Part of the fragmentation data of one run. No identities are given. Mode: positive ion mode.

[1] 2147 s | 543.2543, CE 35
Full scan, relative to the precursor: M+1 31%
160.9998   100 | 162.0952   6

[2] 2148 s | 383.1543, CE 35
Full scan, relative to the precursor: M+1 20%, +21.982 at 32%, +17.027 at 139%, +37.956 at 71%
218.0975   3 | 220.9800   7 | 229.2369   4 | 240.0475   8 | 268.0999   100 | 278.9745   3 | 291.2880   4 | 316.8037   10 | 327.1147   8 | 339.1466   6 | 347.2913   4 | 353.1627   4 | 355.1303   7 | 362.8826   7 | 365.1830   31 | 366.2389   11 | 374.1265   6 | 375.7218   8

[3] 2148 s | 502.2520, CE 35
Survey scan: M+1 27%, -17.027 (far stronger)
259.7922   26 | 320.9472   21 | 322.3453   17 | 338.6951   22 | 340.0955   22 | 395.9211   28 | 407.7263   21 | 413.0531   26 | 443.1989   29 | 448.0459   29 | 452.9561   17 | 470.2149   20 | 472.2011   17 | 480.4789   14 | 484.1599   100 | 485.3349   18 | 492.6840   20 | 493.4211   24

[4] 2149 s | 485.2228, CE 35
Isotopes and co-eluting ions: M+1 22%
146.8720   20 | 170.0608   16 | 287.2675   10 | 305.1357   12 | 309.2939   12 | 321.0140   18 | 322.1014   24 | 324.0708   10 | 339.1594   100 | 340.0889   14 | 353.7076   24 | 398.3933   12 | 418.8986   12 | 432.4007   16 | 463.4085   11 | 468.0873   82 | 473.5191   14 | 477.2534   16

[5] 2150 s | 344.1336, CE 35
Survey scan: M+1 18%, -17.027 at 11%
146.9415   64 | 164.9975   100 | 180.0176   10 | 181.8973   8 | 308.3342   3 | 308.9956   14 | 326.2838   3

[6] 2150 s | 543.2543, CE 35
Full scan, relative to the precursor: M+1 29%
160.9704   100 | 162.1045   8

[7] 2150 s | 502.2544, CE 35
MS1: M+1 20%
235.0827   16 | 259.1827   16 | 262.0735   19 | 302.0488   27 | 339.0748   15 | 340.1310   43 | 368.2556   18 | 382.1970   20 | 397.3118   14 | 407.2995   18 | 415.4860   20 | 447.4437   26 | 450.2078   17 | 466.2719   26 | 484.1995   100 | 484.9078   55 | 485.7347   13 | 492.8388   22

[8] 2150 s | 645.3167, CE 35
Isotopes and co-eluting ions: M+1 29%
263.1277   23 | 308.7769   27 | 316.2269   17 | 321.0518   22 | 338.9923   37 | 352.7344   29 | 465.2100   15 | 469.3301   23 | 482.4331   29 | 484.8768   100 | 533.5632   16 | 572.4339   32 | 573.1177   50 | 591.3635   17 | 626.3295   41 | 627.3634   43 | 634.5875   27 | 636.0461   17

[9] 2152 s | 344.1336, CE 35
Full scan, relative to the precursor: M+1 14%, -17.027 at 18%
146.9606   66 | 164.9671   100 | 180.0567   10 | 182.0128   8 | 308.9824   16 | 326.2669   2

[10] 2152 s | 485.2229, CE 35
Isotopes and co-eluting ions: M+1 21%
144.0883   81 | 144.9249   2 | 161.0608   100 | 286.1732   3 | 306.2715   3 | 321.0050   3 | 321.9562   3 | 338.9819   5 | 339.9428   7 | 468.2886   9 | 469.3908   5

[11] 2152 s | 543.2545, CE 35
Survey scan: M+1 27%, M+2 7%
160.9966   100 | 162.0609   26 | 534.6140   3

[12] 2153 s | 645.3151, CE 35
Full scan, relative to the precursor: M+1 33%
263.1801   25 | 309.0006   22 | 320.8307   21 | 338.8203   14 | 353.1926   14 | 467.0266   19 | 483.2879   26 | 484.8685   100 | 522.5186   13 | 530.7822   28 | 572.1221   32 | 572.7803   23 | 578.8524   14 | 597.2358   14 | 598.3455   17 | 608.6646   16 | 626.4793   24 | 627.2484   37

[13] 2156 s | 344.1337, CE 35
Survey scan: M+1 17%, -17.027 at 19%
146.9763   70 | 164.9824   100 | 180.0603   10 | 181.9714   8 | 309.1460   13

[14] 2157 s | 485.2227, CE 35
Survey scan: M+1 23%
143.9276   94 | 146.8221   4 | 161.0045   100 | 306.1882   2 | 309.1746   3 | 310.0981   3 | 320.9556   5 | 321.9026   7 | 323.1208   2 | 338.8423   9 | 339.9387   7 | 468.1898   8 | 469.3134   4

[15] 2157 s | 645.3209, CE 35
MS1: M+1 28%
263.1117   33 | 308.7777   37 | 319.2570   25 | 321.0956   51 | 338.9805   52 | 353.1691   26 | 365.4388   26 | 481.0956   25 | 481.8165   22 | 484.8030   100 | 485.4131   28 | 566.3653   22 | 601.5209   25 | 609.4472   38 | 618.2867   44 | 625.4221   26 | 626.7125   58 | 627.4024   59

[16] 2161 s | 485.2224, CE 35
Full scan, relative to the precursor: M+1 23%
143.0407   5 | 144.0076   89 | 146.8735   4 | 161.0326   100 | 170.0656   3 | 306.0493   2 | 308.9227   3 | 309.8844   4 | 320.9449   5 | 321.7872   6 | 322.8484   3 | 339.2698   7 | 340.0700   6 | 340.8639   2 | 355.3145   2 | 450.3538   2 | 468.2484   24 | 469.3499   9

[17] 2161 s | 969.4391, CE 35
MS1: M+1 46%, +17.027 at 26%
379.2088   14 | 508.1097   28 | 535.5100   28 | 618.5985   12 | 620.4865   30 | 642.9193   100 | 757.2997   44 | 766.5247   28 | 793.3066   21 | 819.4191   54 | 837.2514   19 | 920.7520   9 | 950.9429   8 | 951.5624   63 | 952.6966   69 | 956.4119   79 | 969.4473   63

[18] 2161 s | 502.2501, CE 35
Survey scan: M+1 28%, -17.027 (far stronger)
218.2325   8 | 300.9083   9 | 322.2115   9 | 336.2485   14 | 339.1037   9 | 352.2695   9 | 355.2085   20 | 379.3103   8 | 389.1417   8 | 396.6974   7 | 400.0163   9 | 412.4875   16 | 429.3821   9 | 467.4202   9 | 480.4310   16 | 483.3729   14 | 484.3533   100 | 488.4703   15

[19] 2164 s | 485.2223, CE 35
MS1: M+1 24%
144.8371   8 | 147.0603   45 | 159.0229   4 | 162.8895   17 | 176.9276   4 | 284.9297   2 | 287.0765   2 | 302.8425   7 | 305.1724   25 | 308.2346   11 | 308.9921   38 | 320.1986   15 | 320.8893   96 | 322.8457   8 | 338.8275   100 | 466.4217   5 | 467.1316   6

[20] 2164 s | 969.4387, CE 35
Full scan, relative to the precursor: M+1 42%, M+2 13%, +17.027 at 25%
316.9577   42 | 525.1122   40 | 535.0659   22 | 540.3553   11 | 642.2304   34 | 657.5945   8 | 693.0931   16 | 744.2311   16 | 777.2127   15 | 797.6788   20 | 803.3640   19 | 840.7671   28 | 868.5872   8 | 908.6061   12 | 915.4254   7 | 935.5030   44 | 938.1502   100 | 951.4592   33

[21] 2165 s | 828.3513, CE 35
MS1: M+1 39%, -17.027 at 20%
501.3266   13 | 522.5561   15 | 536.9315   12 | 570.0626   29 | 580.3422   15 | 635.5523   16 | 681.3819   17 | 741.1050   73 | 742.5106   37 | 746.9641   29 | 766.2579   14 | 769.5812   12 | 772.8232   67 | 779.0468   100 | 783.1155   18 | 805.3918   12 | 806.2410   35 | 810.5709   41

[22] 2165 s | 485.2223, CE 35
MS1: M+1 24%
143.1302   9 | 144.1262   81 | 147.9048   3 | 153.0938   3 | 161.0251   100 | 304.9760   4 | 307.1752   3 | 321.0266   3 | 323.2826   5 | 335.2049   5 | 339.2038   2 | 340.2202   4 | 341.0341   5 | 429.2806   3 | 443.2898   3 | 451.2447   4 | 458.2465   4 | 469.2038   28

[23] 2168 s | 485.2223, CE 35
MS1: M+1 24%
144.9629   8 | 146.9962   52 | 158.9656   4 | 162.9355   23 | 302.9729   7 | 305.1261   34 | 308.8572   45 | 320.2755   20 | 320.9998   100 | 322.2874   3 | 322.9319   8 | 338.3944   18 | 339.0187   81 | 466.9293   9

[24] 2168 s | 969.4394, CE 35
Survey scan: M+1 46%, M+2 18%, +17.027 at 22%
328.9262   21 | 406.7657   14 | 446.1808   23 | 612.2092   22 | 641.6870   22 | 737.7894   100 | 783.6070   16 | 801.5880   47 | 822.2521   11 | 830.6498   37 | 893.5018   31 | 907.1111   57 | 907.7755   18 | 919.5156   10 | 924.5899   17 | 945.1489   65 | 947.1684   34 | 951.5235   28

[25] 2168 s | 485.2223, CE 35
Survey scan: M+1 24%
144.0214   100 | 146.9623   5 | 161.0614   89 | 171.0916   6 | 307.2329   7 | 321.1846   5 | 322.0721   6 | 322.9665   21 | 324.2957   6 | 325.2534   10 | 335.1240   10 | 338.8111   8 | 339.7121   7 | 340.9968   14 | 355.2665   4 | 469.1750   39 | 472.1935   7 | 477.9308   6

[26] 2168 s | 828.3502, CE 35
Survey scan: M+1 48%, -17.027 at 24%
389.2081   18 | 502.2748   34 | 615.3928   29 | 664.1842   21 | 689.6428   21 | 696.1237   14 | 707.9470   32 | 733.9670   55 | 739.5865   21 | 741.5340   25 | 750.2613   46 | 752.6108   13 | 759.9465   30 | 773.2578   55 | 774.0203   14 | 781.5052   19 | 809.2543   19 | 810.6479   100

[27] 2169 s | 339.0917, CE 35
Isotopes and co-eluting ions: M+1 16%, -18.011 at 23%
145.0407   6 | 146.0001   3 | 159.0485   12 | 162.9679   11 | 177.0606   29 | 215.1339   3 | 238.0247   3 | 246.0414   5 | 249.1799   4 | 279.0119   5 | 293.1745   5 | 295.0200   6 | 303.2238   15 | 307.2697   11 | 311.2520   21 | 319.1686   4 | 321.1046   100 | 322.2363   84

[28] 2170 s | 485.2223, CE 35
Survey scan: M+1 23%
144.9824   7 | 146.9186   46 | 159.0724   4 | 163.0105   17 | 302.8214   6 | 305.1671   32 | 308.3237   13 | 308.9511   38 | 319.9640   9 | 320.8364   100 | 322.2793   3 | 323.0529   6 | 338.8051   95 | 466.3438   2 | 466.9973   14

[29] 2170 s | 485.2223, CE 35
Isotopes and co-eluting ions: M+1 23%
148.0469   14 | 151.9839   9 | 163.0655   10 | 169.9720   17 | 306.1147   11 | 308.1956   14 | 309.3581   11 | 310.0784   9 | 320.6925   31 | 321.8541   51 | 338.9327   46 | 339.9919   12 | 448.5236   19 | 450.2870   24 | 455.2668   10 | 467.3927   10 | 468.3462   100 | 469.1551   10

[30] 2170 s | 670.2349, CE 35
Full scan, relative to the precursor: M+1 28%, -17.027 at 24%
333.1915   32 | 467.5460   27 | 475.7195   30 | 493.2160   50 | 494.3478   41 | 497.3109   26 | 504.9884   50 | 536.3874   48 | 538.2324   30 | 563.0125   40 | 603.3701   34 | 620.2675   30 | 625.1916   38 | 626.0764   42 | 633.2571   47 | 651.6526   100 | 652.3828   67 | 653.5350   25

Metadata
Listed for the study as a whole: Petroselinum crispum, blank sample
MS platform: LTQ-FT (Thermo Fisher Scientific)
Run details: organism: Petroselinum crispum; treatment: cultivation shelf grown; tissue: shoot; cultivar: Paramount
Title: LC-MS analysis of parsley
